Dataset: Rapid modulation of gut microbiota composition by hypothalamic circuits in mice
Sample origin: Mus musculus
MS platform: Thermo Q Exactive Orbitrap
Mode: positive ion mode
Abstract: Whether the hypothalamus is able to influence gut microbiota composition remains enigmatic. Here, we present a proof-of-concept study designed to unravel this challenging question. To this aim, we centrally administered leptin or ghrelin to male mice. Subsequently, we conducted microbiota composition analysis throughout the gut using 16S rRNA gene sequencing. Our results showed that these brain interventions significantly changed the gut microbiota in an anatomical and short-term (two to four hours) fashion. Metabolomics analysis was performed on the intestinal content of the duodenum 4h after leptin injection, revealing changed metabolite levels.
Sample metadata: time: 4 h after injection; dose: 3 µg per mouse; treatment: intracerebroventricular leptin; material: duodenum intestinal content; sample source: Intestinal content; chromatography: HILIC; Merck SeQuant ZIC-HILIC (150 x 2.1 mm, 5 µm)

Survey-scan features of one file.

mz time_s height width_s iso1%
79.990 275 1.3e5 72 -
432.280 275 1.1e5 65 -
552.207 275 1.1e5 19 -
67.029 275 1.0e5 52 -
182.103 275 9.6e4 13 -
123.085 275 9.1e4 62 -
577.213 275 9.0e4 13 -
238.143 275 8.8e4 36 -
467.347 275 8.1e4 13 -
310.139 275 7.6e4 23 -
475.170 275 6.8e4 59 -
158.096 275 6.2e4 85 -
140.107 275 6.2e4 55 -
119.033 275 6.1e4 13 -
195.149 275 6.1e4 88 -
251.185 275 5.9e4 88 -
255.149 275 5.1e4 13 -
92.037 275 4.7e4 189 -
203.139 275 4.1e4 105 -
198.098 275 4.0e4 13 -
138.128 278 1.3e6 23 9
766.559 278 6.9e5 23 49
183.092 278 6.9e5 19 12
182.154 278 6.2e5 19 10
150.058 278 4.6e5 16 9
150.127 278 2.6e5 19 -
180.138 278 2.6e5 49 -
387.223 278 2.5e5 19 -
331.095 278 1.4e5 32 -
576.301 278 1.3e5 16 -
394.189 278 1.3e5 13 -
425.337 278 9.7e4 23 -
115.123 278 9.2e4 19 -
156.084 278 6.9e4 19 -
416.352 278 6.8e4 16 -
428.352 278 6.4e4 26 -
267.172 278 6.2e4 261 -
144.175 278 5.8e4 32 -
153.102 278 5.5e4 78 -
168.123 278 5.4e4 75 -
125.107 278 5.2e4 39 -
174.149 278 5.1e4 16 -
114.070 278 5.0e4 39 -
189.123 278 4.3e4 88 -
458.363 278 4.2e4 26 -
272.100 281 1.2e6 13 -
104.107 281 4.1e5 95 -
446.399 281 3.7e5 23 36
292.096 281 1.0e5 16 -
258.206 281 5.8e4 23 -
513.267 281 5.4e4 16 -
137.058 285 2.8e5 23 -
130.159 288 1.9e6 33 -
118.086 288 1.6e6 36 -
74.096 288 1.1e6 225 -
88.039 288 7.3e5 65 -
168.138 288 7.0e5 20 10
72.081 288 6.3e5 114 -
160.133 288 6.2e5 16 -
172.060 288 6.1e5 16 -
88.076 288 4.1e5 52 -
150.077 288 3.3e5 20 -
129.066 288 3.0e5 29 -
324.141 288 2.9e5 13 -
267.097 288 2.5e5 13 -
173.107 288 2.4e5 26 -
151.123 288 1.7e5 20 -
84.044 288 1.7e5 69 -
211.069 288 1.4e5 16 -
155.081 288 1.2e5 46 -
276.101 288 1.1e5 23 -
136.057 288 1.1e5 13 -
369.213 288 9.3e4 23 -
120.044 288 7.4e4 13 -
182.985 288 6.0e4 46 -
526.265 288 5.6e4 16 -
71.060 288 4.9e4 75 -
302.171 288 4.7e4 13 -
426.235 288 4.6e4 23 -
120.102 288 4.3e4 141 -
259.201 291 3.6e5 20 -
273.123 291 3.3e5 13 -
390.321 291 2.9e5 26 -
98.060 291 2.8e5 150 -
171.076 291 2.7e5 16 -
168.065 291 2.0e5 32 -
340.125 291 1.4e5 16 -
141.113 291 1.3e5 42 -
147.076 291 1.2e5 23 -
334.160 291 1.1e5 16 -
143.082 291 1.0e5 49 -
503.246 291 8.9e4 13 -
184.060 291 7.7e4 42 -
182.081 291 7.7e4 29 -
589.351 291 7.3e4 23 -
186.076 291 7.1e4 13 -
199.144 291 6.8e4 16 -
389.182 291 6.3e4 16 -
229.133 291 5.8e4 16 -
80.037 291 4.7e4 232 -
124.087 291 4.3e4 104 -
131.016 291 4.1e4 43 -
162.058 295 1.0e6 23 7
358.331 295 2.6e5 20 24
224.107 295 1.6e5 20 -
247.129 295 1.4e5 16 -
232.118 295 1.0e5 29 -
229.118 295 9.5e4 20 -
409.244 295 6.6e4 16 -
520.272 295 6.4e4 13 -
123.117 295 6.2e4 13 -
166.065 295 5.9e4 30 -
291.101 295 5.4e4 16 -
150.055 295 5.3e4 29 -
492.212 295 5.0e4 13 -
484.222 295 4.9e4 26 -
132.077 295 4.5e4 20 -
742.535 295 4.4e4 13 -
130.159 298 1.8e6 13 -
206.085 298 1.5e6 20 9
180.102 298 1.3e6 16 10
512.467 298 5.4e5 13 -
176.164 298 5.0e5 16 -
156.138 298 2.8e5 20 -
120.081 298 2.8e5 23 -
432.383 298 2.0e5 16 -
353.243 298 1.7e5 13 -
310.165 298 1.6e5 16 -
136.112 298 1.2e5 52 -
274.140 298 1.2e5 20 -
740.522 298 1.1e5 20 -
210.091 298 1.0e5 20 -
478.426 298 9.7e4 16 -
372.285 298 9.3e4 23 -
269.149 298 7.7e4 20 -
470.261 298 7.4e4 46 -
117.074 298 7.1e4 75 -
170.081 298 6.7e4 20 -
109.101 298 6.3e4 16 -
156.065 298 5.5e4 20 -
152.082 298 5.2e4 52 -
208.133 298 5.2e4 16 -
371.228 298 5.1e4 26 -
189.102 298 4.9e4 39 -
444.245 298 4.9e4 29 -
122.027 298 4.0e4 20 -
484.436 301 6.2e5 10 -
333.217 301 2.1e5 16 -
204.087 301 1.7e5 20 -
192.138 301 1.5e5 20 -
450.393 301 1.3e5 13 -
208.064 301 1.2e5 13 -
174.185 301 9.2e4 13 -
200.107 301 7.3e4 26 -
456.245 301 7.1e4 16 -
314.341 301 5.6e4 13 -
892.436 301 5.5e4 16 -
716.520 301 5.0e4 26 -
159.113 301 4.2e4 26 -
194.154 304 1.0e6 13 11
214.180 304 4.0e5 16 -
205.097 304 3.8e5 16 -
293.113 304 3.0e5 16 -
466.316 304 1.3e5 13 -
284.149 304 1.3e5 13 -
225.123 304 9.8e4 20 -
541.197 304 5.8e4 13 -
170.154 304 5.0e4 20 -
176.118 304 4.5e4 20 -
456.405 308 1.7e6 10 -
450.359 308 1.3e6 13 27
245.077 308 6.2e5 13 -
138.091 308 4.4e5 26 -
113.035 308 3.8e5 16 -
166.123 308 3.6e5 16 -
440.373 308 3.1e5 13 -
514.283 308 2.7e5 33 32
286.237 308 2.1e5 16 -
777.395 308 2.0e5 13 -
243.170 308 1.9e5 13 -
300.326 308 1.0e5 26 -
378.239 308 1.0e5 16 -
222.149 308 6.5e4 16 -
418.352 308 5.0e4 16 -
208.170 308 4.7e4 13 -
414.358 311 1.6e6 10 -
446.326 311 1.0e6 10 -
414.321 311 9.6e5 13 -
286.310 311 7.7e5 17 20
185.107 311 7.7e5 17 -
146.154 311 5.9e5 13 -
685.359 311 4.2e5 13 50
139.061 311 2.4e5 13 -
154.038 311 2.3e5 13 -
668.332 311 2.0e5 13 -
190.107 311 1.2e5 17 -
110.035 311 1.2e5 16 -
207.149 311 6.9e4 17 -
257.113 311 6.7e4 23 -
105.953 311 4.9e4 65 -
164.038 311 4.9e4 20 -
165.102 311 4.7e4 140 -
131.081 311 4.0e4 46 -
85.027 314 7.0e5 13 6
412.342 314 7.0e5 10 -
72.081 314 4.5e5 13 -
85.026 314 2.7e5 17 -
164.107 314 2.0e5 20 -
105.042 314 1.8e5 95 -
92.002 314 1.6e5 26 -
410.326 314 1.3e5 10 -
196.133 314 1.1e5 20 -
144.138 314 4.5e4 39 -
85.028 317 9.3e5 16 5
420.310 317 8.1e5 13 -
84.057 317 7.2e5 111 -
410.290 317 6.8e5 13 -
384.311 317 5.7e5 13 33
83.058 317 5.7e5 56 -
196.170 317 4.8e5 20 9
277.154 317 3.7e5 13 -
83.081 317 2.7e5 43 -
434.203 317 1.8e5 23 -
400.307 317 1.3e5 13 -
175.071 317 9.2e4 20 -
116.143 317 8.9e4 16 -
210.124 317 8.9e4 13 -
522.196 317 7.8e4 20 -
284.295 317 7.4e4 20 -
409.314 317 5.9e4 43 -
144.979 317 5.5e4 36 -
226.165 317 4.8e4 75 -
237.160 317 4.6e4 16 -
153.066 317 4.1e4 39 -
392.279 321 1.7e6 13 24
130.086 321 1.3e6 36 -
118.086 321 1.3e6 16 -
124.112 321 8.0e5 16 -
239.118 321 2.1e5 13 -
380.279 321 2.0e5 17 -
163.123 321 1.4e5 26 -
151.123 321 1.4e5 23 -
272.294 321 1.3e5 20 -
69.068 321 1.2e5 17 -
148.112 321 6.1e4 20 -
112.076 321 4.9e4 82 -
73.076 321 4.1e4 16 -
210.149 321 4.0e4 56 -
356.279 324 1.7e6 13 21
358.295 324 1.7e6 13 21
366.264 324 1.4e6 13 22
154.123 324 3.0e5 23 -
354.263 324 2.5e5 13 -
120.081 324 2.4e5 16 -
390.321 324 2.3e5 20 -
156.059 324 2.1e5 16 -
266.175 324 2.0e5 20 -
149.107 324 1.3e5 26 -
121.065 324 8.1e4 72 -
442.316 327 1.8e6 10 -
236.164 327 1.7e6 13 15
438.321 327 1.6e6 13 28
180.102 327 1.5e6 16 -
382.258 327 1.0e6 13 -
200.164 327 9.4e5 26 11
74.096 327 9.1e5 42 -
170.117 327 3.4e5 39 -
240.196 327 3.4e5 13 -
345.130 327 3.2e5 16 -
253.093 327 2.6e5 16 -
358.270 327 2.1e5 13 -
146.117 327 1.7e5 10 -
83.081 327 1.6e5 23 -
229.155 327 1.2e5 26 -
570.324 327 1.0e5 16 -
470.260 327 9.8e4 13 -
453.343 327 8.0e4 23 -
357.213 327 7.6e4 26 -
193.134 327 6.7e4 33 -
202.180 327 6.1e4 13 -
224.128 327 6.0e4 23 -
228.196 327 5.2e4 32 -
226.180 327 5.1e4 26 -
210.112 327 4.6e4 32 -
182.154 331 1.8e6 13 -
414.285 331 1.6e6 13 25
416.300 331 1.0e6 13 -
330.263 331 5.8e5 13 -
340.248 331 5.5e5 16 19
328.248 331 2.7e5 19 -
436.305 331 2.1e5 10 26
235.144 331 1.6e5 13 -
245.186 334 7.9e5 13 14
114.091 334 3.7e5 46 -
440.337 334 2.8e5 29 30
398.290 334 2.7e5 16 25
194.117 334 2.5e5 13 -
137.107 334 1.9e5 19 -
442.352 334 9.5e4 26 -
188.128 334 6.9e4 10 -
338.232 334 6.1e4 16 -
183.150 334 4.4e4 36 -
412.305 337 1.1e6 13 25
183.157 337 7.6e5 19 -
87.044 337 7.6e5 13 -
256.190 337 5.7e5 10 -
147.115 337 5.3e5 10 -
60.045 337 4.9e5 39 -
102.128 337 3.4e5 19 -
300.216 337 2.9e5 16 -
299.232 337 2.8e5 13 -
392.254 337 2.2e5 13 -
333.122 337 1.3e5 16 -
533.283 337 1.3e5 29 -
326.232 337 1.1e5 13 -
159.124 337 1.0e5 23 -
82.053 337 8.9e4 150 -
358.258 337 7.3e4 13 -
444.369 337 7.2e4 16 -
663.333 337 6.8e4 49 -
152.058 337 6.1e4 72 -
472.277 337 6.1e4 13 -
186.149 337 5.7e4 39 -
142.086 337 5.1e4 26 -
181.072 337 5.1e4 72 -
111.092 337 4.9e4 137 -
169.097 337 4.5e4 59 -
189.123 337 4.3e4 88 -
424.305 337 4.1e4 23 -
118.086 340 1.3e6 42 -
498.324 340 1.3e6 16 30
410.290 340 2.6e5 19 25
302.232 340 2.5e5 16 -
312.216 340 2.4e5 23 20
83.041 340 2.1e5 16 -
515.352 340 1.1e5 20 -
139.112 340 9.5e4 19 -
123.092 340 8.9e4 16 -
209.128 340 7.9e4 19 -
223.144 340 6.9e4 23 -
219.097 340 5.1e4 13 -
222.149 340 4.9e4 26 -
179.118 340 4.4e4 23 -
533.391 340 3.9e4 16 -
386.290 344 1.9e6 19 23
480.277 344 1.2e6 39 31
458.348 344 2.7e5 13 -
499.292 344 2.5e5 46 -
450.285 344 2.2e5 13 -
86.096 344 1.8e5 19 -
388.269 344 1.7e5 19 -
252.159 344 1.7e5 16 -
271.092 344 1.2e5 13 -
228.159 344 1.1e5 19 -
103.131 344 1.1e5 19 -
158.118 344 9.3e4 19 -
169.133 344 8.2e4 16 -
370.258 344 7.5e4 19 -
139.123 344 6.4e4 23 -
95.064 344 4.9e4 19 -
502.497 344 4.3e4 39 -
384.274 347 8.0e5 33 23
83.058 347 5.6e5 46 -
410.105 347 4.9e5 13 -
492.186 347 3.8e5 13 30
206.048 347 1.4e5 23 -
178.123 347 1.4e5 10 -
181.133 347 8.7e4 49 -
145.097 347 8.7e4 13 -
130.123 347 6.8e4 23 -
134.096 347 6.6e4 13 -
298.201 347 6.5e4 29 -
523.338 347 6.4e4 13 -
114.128 350 9.9e5 13 -
174.149 350 3.9e5 13 -
190.050 350 2.2e5 16 -
83.065 350 1.4e5 26 -
251.069 350 1.2e5 16 -
116.107 353 7.6e5 10 -
533.358 353 2.7e5 16 13
264.159 353 1.2e5 16 -
498.288 357 1.0e6 42 -
88.116 357 8.5e5 10 -
88.107 357 4.7e5 13 -
536.324 357 3.5e5 49 -
603.403 357 2.7e5 16 -
88.106 357 2.6e5 16 -
593.333 357 1.9e5 20 -
518.305 357 1.8e5 39 -
124.087 357 8.2e4 23 -
143.118 357 6.1e4 20 -
601.387 360 5.3e5 10 -
112.112 360 4.2e5 23 -
519.310 360 3.3e5 10 -
129.138 360 1.1e5 13 -
82.065 360 8.3e4 20 -
496.272 363 5.4e5 13 -
88.117 363 2.9e5 13 -
529.294 366 8.7e5 10 -
288.217 366 6.6e5 36 16
